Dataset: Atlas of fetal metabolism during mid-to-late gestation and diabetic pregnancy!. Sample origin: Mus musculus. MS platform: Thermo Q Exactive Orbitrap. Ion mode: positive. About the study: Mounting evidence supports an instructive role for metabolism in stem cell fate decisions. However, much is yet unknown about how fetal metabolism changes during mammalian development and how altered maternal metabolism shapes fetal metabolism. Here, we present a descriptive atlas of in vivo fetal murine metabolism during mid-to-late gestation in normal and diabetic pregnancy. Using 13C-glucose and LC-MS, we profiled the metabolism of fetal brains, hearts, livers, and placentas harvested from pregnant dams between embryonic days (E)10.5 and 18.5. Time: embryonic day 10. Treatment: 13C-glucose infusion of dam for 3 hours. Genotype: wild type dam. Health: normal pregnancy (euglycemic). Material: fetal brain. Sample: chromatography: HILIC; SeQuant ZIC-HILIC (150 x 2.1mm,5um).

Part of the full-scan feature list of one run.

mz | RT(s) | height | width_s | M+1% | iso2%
862.8085 | 1101 | 1.1e5 | 23 | 18 | -
842.7992 | 1101 | 1.1e5 | 26 | 18 | -
621.8533 | 1101 | 1.0e5 | 23 | - | -
601.8441 | 1101 | 9.9e4 | 20 | - | -
906.7719 | 1101 | 9.8e4 | 30 | 21 | -
685.8261 | 1101 | 9.3e4 | 30 | - | -
946.7904 | 1101 | 8.8e4 | 23 | - | -
705.8348 | 1101 | 8.8e4 | 30 | - | -
140.9707 | 1101 | 8.6e4 | 74 | - | -
212.0317 | 1101 | 8.5e4 | 27 | - | -
314.9009 | 1101 | 8.3e4 | 20 | - | -
636.7902 | 1101 | 7.9e4 | 20 | - | -
484.8927 | 1101 | 7.2e4 | 33 | - | -
747.8260 | 1101 | 7.1e4 | 30 | - | -
559.8530 | 1101 | 7.0e4 | 23 | - | -
727.8170 | 1101 | 6.4e4 | 33 | - | -
760.7898 | 1101 | 6.3e4 | 23 | - | -
186.9557 | 1101 | 5.7e4 | 27 | - | -
206.9423 | 1101 | 5.6e4 | 37 | - | -
104.0082 | 1101 | 5.3e4 | 27 | - | -
782.7711 | 1101 | 5.3e4 | 23 | - | -
72.0811 | 1101 | 5.3e4 | 220 | - | -
937.7718 | 1101 | 5.3e4 | 33 | - | -
990.7536 | 1101 | 4.5e4 | 23 | - | -
517.8619 | 1101 | 4.4e4 | 20 | - | -
658.7703 | 1101 | 4.3e4 | 20 | - | -
261.1195 | 1101 | 4.2e4 | 311 | - | -
612.8346 | 1101 | 4.1e4 | 27 | - | -
398.8829 | 1101 | 4.0e4 | 23 | - | -
296.0499 | 1101 | 4.0e4 | 27 | - | -
70.3156 | 1101 | 3.8e4 | 17 | - | -
166.9740 | 1101 | 3.6e4 | 33 | - | -
720.7709 | 1101 | 3.5e4 | 23 | - | -
209.9715 | 1101 | 3.4e4 | 23 | - | -
665.8163 | 1101 | 3.3e4 | 33 | - | -
356.8951 | 1101 | 3.2e4 | 20 | - | -
506.8714 | 1101 | 3.2e4 | 20 | - | -
804.7520 | 1101 | 2.9e4 | 20 | - | -
497.8531 | 1101 | 2.8e4 | 16 | - | -
844.7715 | 1101 | 2.7e4 | 33 | - | -
79.6468 | 1101 | 2.7e4 | 20 | - | -
405.1973 | 1101 | 2.5e4 | 40 | - | -
475.8715 | 1101 | 2.4e4 | 16 | - | -
833.7798 | 1101 | 2.3e4 | 30 | - | -
354.8933 | 1101 | 2.3e4 | 16 | - | -
147.1679 | 1101 | 2.2e4 | 16 | - | -
759.3187 | 1101 | 2.2e4 | 30 | - | -
591.3544 | 1101 | 2.2e4 | 16 | - | -
622.3545 | 1101 | 2.0e4 | 23 | - | -
252.0240 | 1101 | 1.9e4 | 27 | - | -
927.2808 | 1101 | 1.9e4 | 26 | 62 | -
706.3362 | 1101 | 1.8e4 | 30 | - | -
340.0394 | 1101 | 1.7e4 | 20 | - | -
77.2043 | 1101 | 1.7e4 | 20 | - | -
462.1438 | 1101 | 1.6e4 | 84 | - | -
74.2285 | 1101 | 1.5e4 | 20 | - | -
256.1737 | 1101 | 1.4e4 | 105 | - | -
980.2638 | 1101 | 1.3e4 | 26 | - | -
128.9478 | 1105 | 2.1e5 | 27 | - | -
128.9490 | 1105 | 2.0e5 | 17 | - | -
168.9393 | 1105 | 1.3e5 | 13 | - | -
234.9537 | 1105 | 6.5e4 | 20 | - | -
128.9627 | 1105 | 6.3e4 | 33 | - | -
128.9929 | 1105 | 4.8e4 | 37 | - | -
116.0816 | 1105 | 4.2e4 | 43 | - | -
274.8931 | 1105 | 4.1e4 | 23 | - | -
145.9794 | 1105 | 3.6e4 | 27 | - | -
127.9690 | 1105 | 3.3e4 | 27 | - | -
312.9058 | 1105 | 3.1e4 | 30 | - | -
234.9008 | 1105 | 3.0e4 | 23 | - | -
274.8962 | 1105 | 3.0e4 | 16 | - | -
168.9607 | 1105 | 2.6e4 | 27 | - | -
234.9425 | 1105 | 2.3e4 | 20 | - | -
273.9507 | 1105 | 2.0e4 | 16 | - | -
602.3460 | 1105 | 1.7e4 | 23 | - | -
447.3442 | 1105 | 1.6e4 | 67 | - | -
82.0265 | 1105 | 1.4e4 | 30 | - | -
656.8014 | 1105 | 1.3e4 | 24 | - | -
959.7532 | 1105 | 1.2e4 | 30 | - | -
128.9132 | 1108 | 7.0e4 | 27 | - | -
96.9572 | 1108 | 1.3e4 | 14 | - | -
710.8174 | 1111 | 5.0e4 | 17 | - | -
766.8039 | 1111 | 3.1e4 | 17 | - | -
692.7817 | 1111 | 2.4e4 | 14 | - | -
630.7833 | 1111 | 2.0e4 | 14 | - | -
693.8129 | 1111 | 1.9e4 | 13 | - | -
165.0113 | 1111 | 1.5e4 | 50 | - | -
396.8722 | 1115 | 2.4e5 | 20 | - | -
542.8542 | 1115 | 2.1e5 | 20 | - | -
356.8538 | 1115 | 2.0e5 | 20 | - | -
268.9007 | 1115 | 1.5e5 | 20 | - | -
418.8542 | 1115 | 1.3e5 | 17 | - | -
480.8542 | 1115 | 1.1e5 | 17 | - | -
564.8361 | 1115 | 1.0e5 | 17 | - | -
396.8463 | 1115 | 9.5e4 | 17 | - | -
648.8179 | 1115 | 8.5e4 | 17 | - | -
502.8360 | 1115 | 8.2e4 | 17 | - | -
732.7993 | 1115 | 7.8e4 | 17 | - | -
458.8722 | 1115 | 7.3e4 | 20 | - | -
440.8362 | 1115 | 7.0e4 | 17 | - | -
626.8363 | 1115 | 6.3e4 | 17 | - | -
670.7994 | 1115 | 5.3e4 | 14 | - | -
462.8174 | 1115 | 5.2e4 | 17 | - | -
816.7818 | 1115 | 5.0e4 | 17 | - | -
586.8181 | 1115 | 4.6e4 | 17 | - | -
524.8180 | 1115 | 3.3e4 | 17 | - | -
292.8804 | 1115 | 3.1e4 | 24 | - | -
336.8693 | 1115 | 2.6e4 | 13 | - | -
794.7999 | 1115 | 2.5e4 | 14 | - | -
754.7809 | 1115 | 2.3e4 | 14 | - | -
192.9638 | 1115 | 2.2e4 | 20 | - | -
258.9351 | 1115 | 1.9e4 | 14 | - | -
228.0054 | 1115 | 1.9e4 | 48 | - | -
714.7645 | 1115 | 1.5e4 | 14 | - | -
290.9084 | 1118 | 2.3e5 | 24 | - | -
374.8903 | 1118 | 1.6e5 | 17 | - | -
224.9112 | 1118 | 7.7e4 | 38 | - | -
580.8097 | 1118 | 5.0e4 | 17 | - | -
412.8201 | 1118 | 4.6e4 | 17 | - | -
518.8094 | 1118 | 4.2e4 | 14 | - | -
152.9714 | 1118 | 4.2e4 | 24 | - | -
642.8098 | 1118 | 3.5e4 | 14 | - | -
144.9316 | 1118 | 3.0e4 | 31 | - | -
726.7907 | 1118 | 2.8e4 | 13 | - | -
456.8098 | 1118 | 2.7e4 | 17 | - | -
84.9114 | 1118 | 2.5e4 | 24 | - | -
86.9088 | 1118 | 1.2e4 | 13 | - | -
227.2106 | 1118 | 1.1e4 | 13 | - | -
306.8563 | 1122 | 2.8e5 | 24 | - | -
350.8458 | 1122 | 2.2e5 | 20 | - | -
412.8459 | 1122 | 1.6e5 | 20 | - | -
558.8279 | 1122 | 1.2e5 | 20 | - | -
372.8276 | 1122 | 9.5e4 | 20 | - | -
112.9795 | 1122 | 6.6e4 | 34 | - | -
474.8461 | 1122 | 6.3e4 | 20 | - | -
434.8277 | 1122 | 6.2e4 | 14 | - | -
496.8280 | 1122 | 5.8e4 | 17 | - | -
308.8544 | 1122 | 4.3e4 | 24 | - | -
680.7651 | 1122 | 4.0e4 | 14 | - | -
272.0314 | 1122 | 3.5e4 | 44 | - | -
352.8436 | 1122 | 3.2e4 | 24 | - | -
414.8439 | 1122 | 2.3e4 | 20 | - | -
230.9068 | 1122 | 1.9e4 | 20 | - | -
182.9480 | 1122 | 1.0e4 | 20 | - | -
574.8019 | 1125 | 1.2e5 | 24 | - | -
390.8641 | 1125 | 9.3e4 | 28 | - | -
596.7837 | 1125 | 6.2e4 | 17 | - | -
160.9215 | 1125 | 6.1e4 | 14 | - | -
512.8018 | 1125 | 5.3e4 | 20 | - | -
450.8018 | 1125 | 4.9e4 | 24 | - | -
696.7393 | 1125 | 3.8e4 | 17 | - | -
124.9432 | 1125 | 3.7e4 | 35 | - | -
658.7830 | 1125 | 3.1e4 | 17 | - | -
428.7943 | 1125 | 3.0e4 | 20 | - | -
576.8001 | 1125 | 2.9e4 | 27 | - | -
202.9167 | 1125 | 2.8e4 | 31 | - | -
534.7831 | 1125 | 2.5e4 | 20 | - | -
472.7834 | 1125 | 2.3e4 | 20 | - | -
144.9344 | 1125 | 2.3e4 | 28 | - | -
78.9482 | 1125 | 2.2e4 | 31 | - | -
634.7386 | 1125 | 2.1e4 | 21 | - | -
78.9634 | 1125 | 2.0e4 | 27 | - | -
200.8608 | 1125 | 1.9e4 | 24 | - | -
222.9160 | 1125 | 1.8e4 | 27 | - | -
758.7383 | 1125 | 1.7e4 | 13 | - | -
136.9456 | 1125 | 1.5e4 | 41 | - | -
390.7994 | 1125 | 1.5e4 | 17 | - | -
200.9342 | 1125 | 1.1e4 | 41 | - | -
306.8822 | 1128 | 2.9e5 | 27 | 5 | 15
366.8198 | 1128 | 2.0e5 | 24 | - | -
428.8198 | 1128 | 1.7e5 | 27 | - | -
80.9540 | 1128 | 1.5e5 | 35 | - | -
160.9240 | 1128 | 8.4e4 | 24 | - | -
490.8199 | 1128 | 7.9e4 | 27 | - | -
284.8744 | 1128 | 7.3e4 | 28 | - | -
388.8014 | 1128 | 7.3e4 | 24 | - | -
160.8926 | 1128 | 7.1e4 | 17 | - | -
612.7575 | 1128 | 6.8e4 | 27 | - | -
160.8798 | 1128 | 6.8e4 | 24 | - | -
144.9092 | 1128 | 5.3e4 | 34 | - | -
712.7130 | 1128 | 5.2e4 | 24 | - | -
324.8282 | 1128 | 5.0e4 | 24 | - | -
246.8805 | 1128 | 4.6e4 | 27 | - | -
368.8177 | 1128 | 4.6e4 | 24 | - | -
550.7572 | 1128 | 3.2e4 | 24 | - | -
144.9731 | 1128 | 3.2e4 | 20 | - | -
674.7574 | 1128 | 3.2e4 | 24 | - | -
796.6939 | 1128 | 3.1e4 | 21 | - | -
160.8902 | 1128 | 2.8e4 | 24 | - | -
488.7575 | 1128 | 2.2e4 | 21 | - | -
444.7676 | 1128 | 2.2e4 | 24 | - | -
510.7390 | 1128 | 1.8e4 | 21 | - | -
714.7106 | 1128 | 1.7e4 | 24 | - | -
468.7730 | 1128 | 1.4e4 | 21 | - | -
286.8340 | 1128 | 1.4e4 | 21 | - | -
144.9022 | 1128 | 1.3e4 | 20 | - | -
514.7999 | 1128 | 1.2e4 | 14 | - | -
244.9238 | 1128 | 1.2e4 | 34 | - | -
279.0915 | 1128 | 1.1e4 | 80 | - | -
322.8302 | 1132 | 2.3e5 | 27 | - | -
444.7936 | 1132 | 2.2e5 | 24 | - | -
382.7936 | 1132 | 2.0e5 | 24 | - | -
590.7756 | 1132 | 1.6e5 | 24 | - | -
406.8380 | 1132 | 1.3e5 | 24 | - | -
79.9899 | 1132 | 9.1e4 | 27 | - | -
628.7313 | 1132 | 8.8e4 | 24 | 15 | 35
544.7496 | 1132 | 6.7e4 | 24 | - | -
528.7756 | 1132 | 6.6e4 | 24 | - | -
164.8968 | 1132 | 6.0e4 | 31 | - | -
404.7755 | 1132 | 5.4e4 | 24 | - | -
466.7756 | 1132 | 5.0e4 | 24 | - | -
592.7737 | 1132 | 5.0e4 | 21 | - | -
176.8473 | 1132 | 5.0e4 | 17 | - | -
240.8849 | 1132 | 5.0e4 | 27 | - | -
728.6868 | 1132 | 4.8e4 | 27 | - | -
222.9006 | 1132 | 4.6e4 | 27 | - | -
430.8176 | 1132 | 3.9e4 | 24 | - | -
176.8820 | 1132 | 3.7e4 | 21 | - | -
94.9189 | 1132 | 3.4e4 | 13 | - | -
812.6689 | 1132 | 3.4e4 | 24 | - | -
94.9393 | 1132 | 3.3e4 | 21 | - | -
508.7918 | 1132 | 3.3e4 | 17 | - | -
408.8357 | 1132 | 3.2e4 | 24 | - | -
566.7308 | 1132 | 3.2e4 | 21 | - | -
238.8898 | 1132 | 2.8e4 | 38 | - | -
94.9330 | 1132 | 2.2e4 | 24 | - | -
530.7739 | 1132 | 2.1e4 | 21 | - | -
912.6242 | 1132 | 2.0e4 | 21 | - | -
614.7554 | 1132 | 2.0e4 | 27 | - | -
750.6680 | 1132 | 1.9e4 | 27 | - | -
896.6503 | 1132 | 1.9e4 | 17 | - | -
650.7122 | 1132 | 1.8e4 | 31 | - | -
178.9020 | 1132 | 1.8e4 | 34 | - | -
678.7062 | 1132 | 1.7e4 | 27 | - | -
351.0973 | 1132 | 1.7e4 | 31 | - | -
492.8178 | 1132 | 1.5e4 | 17 | - | -
94.9256 | 1132 | 1.5e4 | 17 | - | -
162.8762 | 1132 | 1.5e4 | 21 | - | -
766.6413 | 1132 | 1.5e4 | 31 | - | -
162.9212 | 1132 | 1.3e4 | 21 | - | -
78.9374 | 1132 | 1.2e4 | 20 | - | -
422.7466 | 1132 | 1.2e4 | 17 | - | -
204.8892 | 1132 | 1.2e4 | 17 | - | -
245.9775 | 1132 | 1.2e4 | 52 | - | -
226.9095 | 1132 | 1.1e4 | 21 | - | -
659.7304 | 1132 | 1.1e4 | 31 | - | -
338.8299 | 1135 | 2.9e5 | 24 | - | -
232.8404 | 1135 | 2.9e5 | 24 | - | -
376.7855 | 1135 | 1.8e5 | 21 | - | -
314.7855 | 1135 | 1.6e5 | 24 | - | -
460.7674 | 1135 | 1.6e5 | 24 | - | -
606.7495 | 1135 | 1.5e5 | 24 | - | -
238.8743 | 1135 | 1.5e5 | 24 | - | -
338.8040 | 1135 | 1.5e5 | 21 | - | -
422.8118 | 1135 | 1.4e5 | 21 | - | -
140.9168 | 1135 | 1.3e5 | 31 | - | -
398.7675 | 1135 | 1.1e5 | 24 | - | -
506.7937 | 1135 | 1.0e5 | 21 | - | -
180.8705 | 1135 | 1.0e5 | 24 | - | -
522.7677 | 1135 | 9.5e4 | 24 | - | -
622.7234 | 1135 | 9.2e4 | 24 | - | -
243.9792 | 1135 | 8.7e4 | 58 | - | -
340.8278 | 1135 | 8.4e4 | 24 | - | -
234.8386 | 1135 | 7.8e4 | 24 | - | -
160.8936 | 1135 | 7.6e4 | 27 | - | -
354.7777 | 1135 | 7.4e4 | 24 | - | -
644.7052 | 1135 | 7.0e4 | 27 | 16 | 47
446.7915 | 1135 | 6.8e4 | 24 | - | -
378.7835 | 1135 | 6.8e4 | 21 | - | -
608.7475 | 1135 | 6.2e4 | 24 | - | -
316.7835 | 1135 | 5.8e4 | 21 | - | -
384.7914 | 1135 | 5.2e4 | 24 | - | -
340.8020 | 1135 | 5.1e4 | 21 | - | -
462.7652 | 1135 | 5.0e4 | 24 | - | -
624.7218 | 1135 | 4.5e4 | 21 | - | -
690.7308 | 1135 | 4.3e4 | 21 | - | -
476.7414 | 1135 | 4.3e4 | 21 | - | -
400.7656 | 1135 | 4.2e4 | 17 | - | -
744.6610 | 1135 | 4.1e4 | 27 | - | -
524.7662 | 1135 | 4.1e4 | 21 | - | -
538.7414 | 1135 | 4.0e4 | 21 | - | -
560.7231 | 1135 | 4.0e4 | 21 | - | -
240.8724 | 1135 | 3.9e4 | 24 | - | -
424.8096 | 1135 | 3.8e4 | 24 | - | -
482.7496 | 1135 | 3.6e4 | 24 | - | -
160.8877 | 1135 | 3.5e4 | 17 | - | -
706.7045 | 1135 | 3.3e4 | 24 | - | -
660.6787 | 1135 | 3.3e4 | 59 | - | -
420.7491 | 1135 | 3.0e4 | 24 | - | -
300.8483 | 1135 | 2.9e4 | 24 | - | -
160.9095 | 1135 | 2.8e4 | 21 | - | -
546.7474 | 1135 | 2.6e4 | 17 | - | -
160.9279 | 1135 | 2.5e4 | 17 | - | -
828.6426 | 1135 | 2.5e4 | 27 | - | -
790.6873 | 1135 | 2.5e4 | 17 | - | -
356.7758 | 1135 | 2.5e4 | 21 | - | -
160.9160 | 1135 | 2.4e4 | 14 | - | -
302.8078 | 1135 | 2.3e4 | 21 | - | -
160.8460 | 1135 | 2.1e4 | 27 | - | -
98.9258 | 1135 | 2.1e4 | 27 | - | -
504.7311 | 1135 | 2.1e4 | 21 | - | -
730.6856 | 1135 | 2.0e4 | 31 | - | -
160.9124 | 1135 | 2.0e4 | 27 | - | -
220.8629 | 1135 | 2.0e4 | 27 | - | -
662.6767 | 1135 | 1.9e4 | 59 | - | -
692.7286 | 1135 | 1.6e4 | 14 | - | -
722.6776 | 1135 | 1.6e4 | 31 | - | -
774.7123 | 1135 | 1.6e4 | 27 | - | -
760.6338 | 1135 | 1.5e4 | 58 | - | -
746.6589 | 1135 | 1.5e4 | 45 | - | -
436.7227 | 1135 | 1.4e4 | 17 | - | -
830.6395 | 1135 | 1.4e4 | 27 | - | -
844.6161 | 1135 | 1.4e4 | 51 | - | -
709.7076 | 1135 | 1.2e4 | 27 | - | -
81.9880 | 1135 | 1.2e4 | 17 | - | -
130.9512 | 1135 | 1.2e4 | 21 | - | -
617.7394 | 1135 | 1.1e4 | 27 | - | -
196.8771 | 1135 | 1.1e4 | 27 | - | -
250.0932 | 1135 | 9.8e3 | 55 | - | -
768.6394 | 1135 | 8.9e3 | 24 | - | -
160.8776 | 1139 | 9.3e4 | 31 | - | -
438.7856 | 1139 | 8.6e4 | 21 | - | -
277.0933 | 1139 | 6.4e4 | 83 | 18 | -
176.8495 | 1139 | 5.7e4 | 21 | - | -
176.8662 | 1139 | 5.0e4 | 17 | - | -
144.9074 | 1139 | 4.6e4 | 14 | - | -
440.7836 | 1139 | 3.3e4 | 21 | - | -
137.9796 | 1139 | 3.2e4 | 101 | - | -
89.0687 | 1139 | 2.6e4 | 34 | - | -
421.1708 | 1139 | 2.5e4 | 72 | - | -
414.7419 | 1139 | 2.3e4 | 21 | - | -
160.8847 | 1139 | 2.3e4 | 27 | - | -
143.9261 | 1139 | 2.2e4 | 24 | - | -
478.7398 | 1139 | 2.1e4 | 24 | - | -
562.7208 | 1139 | 1.8e4 | 21 | - | -
928.5971 | 1139 | 1.8e4 | 27 | - | -
280.8261 | 1139 | 1.8e4 | 17 | - | -
498.7226 | 1139 | 1.7e4 | 24 | - | -
814.6656 | 1139 | 1.7e4 | 21 | - | -
273.0719 | 1139 | 1.5e4 | 41 | - | -
370.7515 | 1139 | 1.4e4 | 17 | - | -
626.7238 | 1139 | 1.3e4 | 34 | - | -
178.8467 | 1139 | 1.1e4 | 14 | - | -
687.6947 | 1139 | 1.1e4 | 28 | - | -
198.8975 | 1139 | 1.0e4 | 17 | - | -
212.9107 | 1139 | 9.9e3 | 20 | - | -
112.9310 | 1139 | 9.6e3 | 84 | - | -
667.7174 | 1139 | 9.2e3 | 24 | - | -
648.7048 | 1139 | 9.2e3 | 14 | - | -
288.0050 | 1142 | 9.1e4 | 65 | - | -
198.9218 | 1142 | 5.7e4 | 72 | - | -
232.0391 | 1142 | 4.8e4 | 72 | - | -
172.9185 | 1142 | 3.2e4 | 80 | - | -
156.9447 | 1142 | 3.1e4 | 48 | - | -
582.7045 | 1142 | 1.9e4 | 24 | - | -
290.0029 | 1142 | 1.4e4 | 62 | - | -
540.7392 | 1142 | 1.2e4 | 24 | - | -
625.7264 | 1145 | 9.4e3 | 31 | - | -
737.6720 | 1145 | 8.3e3 | 17 | - | -
726.6807 | 1149 | 8.1e3 | 24 | - | -
148.0960 | 1149 | 7.7e3 | 217 | - | -
153.9570 | 1152 | 1.7e4 | 97 | - | -
157.9788 | 1152 | 1.2e4 | 83 | - | -
184.0723 | 1156 | 1.4e4 | 220 | - | -
139.9773 | 1159 | 6.3e3 | 70 | - | -
846.6169 | 1163 | 4.7e3 | 24 | - | -
212.1298 | 1166 | 4.3e4 | 49 | - | -
212.1760 | 1166 | 1.7e4 | 31 | - | -
724.6777 | 1166 | 6.4e3 | 17 | - | -
198.0059 | 1166 | 4.8e3 | 31 | - | -
315.1476 | 1166 | 4.4e3 | 24 | - | -
212.1357 | 1170 | 9.1e3 | 42 | - | -
642.6981 | 1170 | 6.5e3 | 24 | - | -
661.6792 | 1170 | 5.9e3 | 17 | - | -
862.5887 | 1170 | 5.5e3 | 14 | - | -
798.5889 | 1173 | 7.5e3 | 17 | - | -
250.0632 | 1173 | 7.4e3 | 28 | - | -
598.6787 | 1173 | 7.0e3 | 28 | - | -
860.5904 | 1173 | 6.5e3 | 35 | - | -
99.0553 | 1173 | 5.9e3 | 123 | - | -
611.6994 | 1173 | 5.2e3 | 14 | - | -
638.6967 | 1176 | 3.0e4 | 31 | - | -
640.6954 | 1176 | 1.5e4 | 28 | - | -
676.6523 | 1176 | 1.4e4 | 24 | - | -
738.6519 | 1176 | 1.1e4 | 21 | - | -
576.6969 | 1176 | 1.1e4 | 24 | - | -
370.7516 | 1176 | 1.0e4 | 24 | - | -
678.6503 | 1176 | 8.9e3 | 17 | - | -
118.1000 | 1176 | 5.5e3 | 28 | - | -
698.6333 | 1176 | 5.3e3 | 17 | - | -
108.0806 | 1176 | 5.0e3 | 165 | - | -
436.7230 | 1176 | 4.9e3 | 21 | - | -
454.7220 | 1180 | 9.7e3 | 28 | - | -
418.7536 | 1180 | 8.9e3 | 24 | - | -
260.8973 | 1180 | 7.2e3 | 35 | - | -
387.9609 | 1180 | 5.9e3 | 24 | - | -
536.6660 | 1180 | 5.6e3 | 17 | - | -
116.1067 | 1180 | 4.9e3 | 113 | - | -
159.1010 | 1180 | 4.8e3 | 24 | - | -
254.8635 | 1183 | 2.4e4 | 35 | - | -
